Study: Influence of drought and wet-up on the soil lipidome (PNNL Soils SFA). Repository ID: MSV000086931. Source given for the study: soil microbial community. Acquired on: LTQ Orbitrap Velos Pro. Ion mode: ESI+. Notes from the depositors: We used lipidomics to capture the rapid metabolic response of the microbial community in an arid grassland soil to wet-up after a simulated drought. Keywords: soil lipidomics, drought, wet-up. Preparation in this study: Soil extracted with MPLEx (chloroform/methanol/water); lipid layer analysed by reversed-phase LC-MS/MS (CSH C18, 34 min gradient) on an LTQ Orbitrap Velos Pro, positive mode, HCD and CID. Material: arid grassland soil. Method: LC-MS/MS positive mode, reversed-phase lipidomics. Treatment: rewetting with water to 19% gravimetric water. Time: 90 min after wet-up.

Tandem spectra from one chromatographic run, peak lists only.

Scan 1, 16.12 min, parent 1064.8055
1046.8777 100
641.5026 44
627.4944 29
1047.7489 25
1046.2639 22
1032.8408 15
623.4046 13
928.8148 10
609.5711 9
995.6504 8
808.7290 8
640.6273 7
996.7801 7
798.5214 7
1028.9227 6
951.0043 6
579.4188 6
810.1671 6
1029.9733 5
1030.6631 5
946.6349 5
738.4033 5
905.1481 5
595.5109 4
719.7491 4
642.7679 4
576.6525 4
895.7147 4

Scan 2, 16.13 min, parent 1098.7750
1098.7737 100
702.6141 15
734.6392 14
670.5949 9
766.6693 7
493.4121 4
906.1522 4
674.9656 4
526.7985 4
901.0883 4
913.0204 4
155.8549 4
563.1799 4
571.8073 4
125.0104 4
287.1602 4
121.8632 4
1080.6467 4
718.3984 4
135.0928 4
360.7275 3

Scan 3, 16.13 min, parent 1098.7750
661.4199 100
675.4225 73
1080.8458 57
643.3848 48
657.4693 29
766.7486 28
898.7363 18
933.8368 7
592.5197 5
625.5303 4
734.7690 4
606.5061 4
1066.8987 4
915.7256 4
1062.7277 4
862.8372 3
866.8304 3

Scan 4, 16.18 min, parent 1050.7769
627.4464 100
609.4224 37
1032.8367 31
919.7947 8
901.7173 5
558.4144 4
645.4116 4
591.4769 3

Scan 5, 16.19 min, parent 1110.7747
661.3695 100
643.3905 44
1052.7983 32
1092.7188 23
647.4421 9
1110.7839 8
625.3293 6
629.5292 6
592.3445 4
628.5483 4
1051.8455 4

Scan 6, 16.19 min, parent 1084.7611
661.4423 100
647.4302 48
643.4367 46
1066.8146 44
629.5099 22
919.8603 6
592.5239 5
738.5327 4
625.4444 4
611.3835 4

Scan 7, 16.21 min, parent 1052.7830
610.3983 100
494.4024 80
611.4025 60
592.3900 50
201.1229 47
495.4046 46
609.3965 43
296.1964 39
580.4939 39
579.4888 39
493.4008 37
593.3918 34
425.3808 34
397.3869 33
398.2460 32
497.3124 31
397.2441 31
607.4888 30
608.4885 29
173.1275 28
628.4111 28
396.3840 27
314.2067 27
591.3852 26
297.1991 26
578.4925 25
315.2094 23
478.3008 21

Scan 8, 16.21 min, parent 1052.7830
628.4869 100
629.4830 74
1034.8058 47
627.4683 46
610.4557 37
611.4478 29
609.4724 22
559.5471 7
921.8941 4
903.8307 4

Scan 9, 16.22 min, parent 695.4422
647.4814 100
639.4359 84
677.6158 29
583.2915 10
621.5422 8
676.7117 5
367.3680 4

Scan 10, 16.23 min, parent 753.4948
735.6824 100
734.7549 31
707.5805 19
717.8175 13
695.4705 13
708.5771 11
411.3940 7
693.7023 6
717.1678 6
514.4402 5
649.6014 5
441.2469 4
736.8669 4
721.6345 4
706.6056 4
474.4887 4
709.5941 4
497.5070 3

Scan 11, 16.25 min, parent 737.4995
719.6172 100
582.5132 81
596.4966 36
718.6299 32
227.1436 18
255.1066 16
595.5264 11
701.5602 9
720.5536 8
679.6154 8
256.2211 6
691.5916 6
624.6511 6
574.6515 6
411.3006 5
702.5307 5
647.4922 4
380.3273 4
556.5717 4
557.5016 4
677.7225 4
575.6226 4
439.3926 3
564.6291 3
669.2717 3
605.7542 3
228.1548 3

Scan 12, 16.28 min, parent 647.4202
591.3896 100
535.3422 46
629.5414 40
479.2560 35
628.5867 9
423.2249 8
536.2849 6
592.3362 5
605.6443 5
379.3216 4
480.3496 4
611.5724 3

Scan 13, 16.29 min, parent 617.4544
549.3759 100
599.4537 19
493.3133 12
481.3399 10
409.2875 9
425.2513 6
353.2750 4
533.4285 3

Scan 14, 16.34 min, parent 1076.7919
609.3956 100
519.4139 73
604.5055 58
422.3984 46
591.3857 41
296.1963 40
632.4951 33
450.3926 33
496.3100 32
314.2064 28
201.1226 27
397.2430 26
627.4064 24
478.2992 23
173.1275 23
427.2888 22
537.4238 19
409.2790 17
383.2252 16
586.4917 15
468.3151 14
310.2122 13
231.1701 12
581.3986 12
563.3835 12
268.2002 11
828.6022 10
379.2352 10

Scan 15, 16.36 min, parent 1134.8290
1076.8103 100
627.4564 25
609.4846 4
1116.8849 4

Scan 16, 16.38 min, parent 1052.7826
628.4665 100
629.4496 74
1034.8091 67
627.4631 48
610.4190 40
611.4915 22
609.3659 18
921.9332 7
592.4648 6
1035.8203 4
903.7418 4
559.4266 4
593.4075 4
921.1501 4
560.4045 3
591.5292 3

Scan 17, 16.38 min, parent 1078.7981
628.4446 100
629.4349 66
627.4260 51
1060.7883 46
610.4207 44
611.3846 28
609.4102 19
559.4235 6
947.7196 5
592.3839 5
929.7877 4
593.3896 3
646.5343 3

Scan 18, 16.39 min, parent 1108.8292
609.3983 100
627.4128 57
493.4006 43
591.3809 31
725.5063 28
681.8906 27
446.1740 26
821.0907 26
852.4204 24
800.9066 24
916.7516 23
339.3399 23
445.1731 23
988.5363 23
339.6842 22
1089.7784 22
468.0868 22
820.2939 21
232.0563 21
322.8281 20
99.9796 20

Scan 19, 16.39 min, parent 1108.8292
1050.7888 100
627.4070 26
1049.7767 4
609.4826 3
1090.8253 3

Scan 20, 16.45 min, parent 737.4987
719.5984 100
582.4985 83
718.6494 47
679.6262 20
596.5082 18
701.6100 17
380.3506 10
595.4774 10
720.5977 7
700.6096 5
681.4612 4
564.5343 4
677.5692 4
691.5634 4
411.3754 3
705.5939 3
678.8186 3
439.4380 3

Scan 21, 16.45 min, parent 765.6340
605.5604 100
436.4139 26
723.6234 24
623.5708 23
765.6345 13
376.3928 12
435.4297 11
439.4243 8
481.4352 8
647.5710 4
587.5508 3

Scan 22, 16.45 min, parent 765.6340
647.6199 100
665.6223 66
747.6317 47
723.6683 44
629.6099 22
605.6262 11
705.6818 4
746.6800 3

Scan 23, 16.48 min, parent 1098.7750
661.4294 100
643.4561 41
1080.8501 24
675.4840 18
657.4384 7
625.4703 5
933.7467 4
592.4811 3
1054.7456 3

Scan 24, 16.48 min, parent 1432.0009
1431.1992 100
1432.0283 95

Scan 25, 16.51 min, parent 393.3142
268.1086 100
269.1314 31
267.1365 28
335.2131 27
375.2854 27
309.2427 13
251.1051 9
199.0775 7
283.2032 7
211.0420 7
291.1829 6
323.1908 6
213.1030 4
297.1810 4
225.0954 3

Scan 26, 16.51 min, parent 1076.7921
627.3893 100
609.3782 39
1058.7368 29
1076.8066 7
945.5836 6
558.4540 5
591.4474 4

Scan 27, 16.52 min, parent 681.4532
607.3806 100
551.3180 79
663.4429 44
550.3152 35
606.3779 20
495.2563 15
494.2533 10
645.6288 9
381.3832 9
497.2715 7
354.3355 6
553.3352 6
549.3103 5
496.2677 5
662.6048 5
663.6193 3

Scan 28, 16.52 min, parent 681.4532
663.5164 100
662.6061 22
625.5012 7
607.4960 6
609.4549 4
664.3275 4

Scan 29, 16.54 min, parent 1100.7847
662.4046 100
1082.7866 98
676.4297 84
663.4276 70
677.4230 64
661.3892 56
644.4263 49
658.3981 41
675.4661 38
659.4504 30
645.3846 29
657.4211 18
643.4542 18
935.7733 9
593.4673 8
917.7690 6
1056.7598 6
1032.8835 5
934.7161 5
664.2405 4
1068.8799 4
1083.6952 4
608.5491 4
625.7766 4
822.6379 4
594.4786 3
607.4903 3
1064.8025 3

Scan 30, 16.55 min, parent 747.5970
634.5350 100
616.5554 13
729.6677 11
503.4771 9
245.1891 8
358.2969 6
719.5844 4
